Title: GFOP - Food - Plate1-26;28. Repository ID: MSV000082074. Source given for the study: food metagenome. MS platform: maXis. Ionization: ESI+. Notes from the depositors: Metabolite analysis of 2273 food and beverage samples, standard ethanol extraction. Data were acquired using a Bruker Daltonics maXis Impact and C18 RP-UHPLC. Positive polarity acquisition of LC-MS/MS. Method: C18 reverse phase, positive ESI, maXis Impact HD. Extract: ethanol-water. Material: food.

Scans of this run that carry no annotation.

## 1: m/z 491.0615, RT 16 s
strong (>30%): 365.1129
medium (5-30%): 366.1158 198.8673 138.9095 196.8694 80.9496 256.8238 140.9061 254.8289
weak (<5%): 200.8625 82.9479

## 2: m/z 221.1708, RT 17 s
strong (>30%): 138.0949 221.1703
medium (5-30%): 164.1111 178.1268 84.0838 80.0524 120.0840 139.0987 106.0687 176.1109
weak (<5%): 165.1150 163.1283

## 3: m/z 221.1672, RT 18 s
strong (>30%): 138.0925
medium (5-30%): 221.1686 164.1084 80.0516 178.1249 84.0827 106.0679 120.0829 139.0974 176.1096

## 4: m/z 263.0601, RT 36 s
strong (>30%): 237.0276 209.0323 146.9958 191.0225 183.0171 255.0376 165.0060 128.9860 173.0116 219.0177 100.9917
medium (5-30%): 119.0018 145.0204 164.0333 137.0112 155.0273 162.9687 128.0239 174.9930 201.0258 163.0315 110.9746 144.9586 193.0006 192.0268

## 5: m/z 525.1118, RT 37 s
strong (>30%): 237.0278 255.0382 309.0490
medium (5-30%): 219.0178 209.0336 291.0386 191.0220 363.0597 263.0443 281.0537 173.0114 310.0518 238.0303 183.0193
weak (<5%): 365.1057 245.0327 165.0071 217.0394 256.0413 273.0292 128.9861 235.0466

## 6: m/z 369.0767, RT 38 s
strong (>30%): 207.0232 135.0027
medium (5-30%): 205.0285 179.0275 197.0403 223.0390 208.0269 225.0308
weak (<5%): 153.0132 136.0051 367.1122 206.9727

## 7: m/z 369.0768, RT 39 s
strong (>30%): 135.0027 207.0238
medium (5-30%): 205.0282 197.0392 223.0396 179.0295
weak (<5%): 208.0261 225.0343 136.0076 153.0152

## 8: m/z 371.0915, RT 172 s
strong (>30%): 237.0279 309.0500 255.0372 191.0360 164.0336 363.0596 209.0329 155.0286 291.0386
medium (5-30%): 219.0163 263.0427 281.0552 227.0465 217.0374 173.0116 254.0505 182.0329 183.0159 128.0214 146.9987 165.0065 200.0428 218.0420 310.0473 177.0391 235.0478 168.0362 137.0271
weak (<5%): 163.0275 156.0285 238.0321 245.0336 100.9914 91.0381 236.0667 241.0166

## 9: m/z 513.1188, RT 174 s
strong (>30%): 207.0236 279.0452
medium (5-30%): 135.0022 208.0284 280.0465 197.0385 225.0348
weak (<5%): 179.0289 205.0278 223.0397

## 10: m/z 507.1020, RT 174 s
strong (>30%): 309.0486 363.0594 291.0391 209.0330 255.0371 237.0275
medium (5-30%): 263.0436 191.0234 281.0540 435.0828 235.0488 173.0112 364.0632 273.0304 310.0519 381.0688 217.0382 219.0159 453.0931 165.0053 245.0309 436.0815 183.0180 311.0480 327.0586
weak (<5%): 282.0549 345.0489 146.9969 207.0244 145.0175 365.0612 192.0254

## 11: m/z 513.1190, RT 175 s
strong (>30%): 207.0238 279.0451
medium (5-30%): 135.0030 280.0467 208.0254
weak (<5%): 197.0405 225.0348 179.0294

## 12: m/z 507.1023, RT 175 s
strong (>30%): 309.0496 363.0599 209.0330 291.0387 237.0285
medium (5-30%): 263.0426 281.0541 255.0378 435.0827 273.0308 381.0702 191.0234 219.0171 235.0491 364.0670 217.0383 310.0500 173.0112 245.0326 292.0431 453.0905 201.0094 345.0499
weak (<5%): 165.0099 256.0394 146.9970 282.0307 327.0586 183.0158 264.0464 436.0834 236.0534 311.0525 239.0276
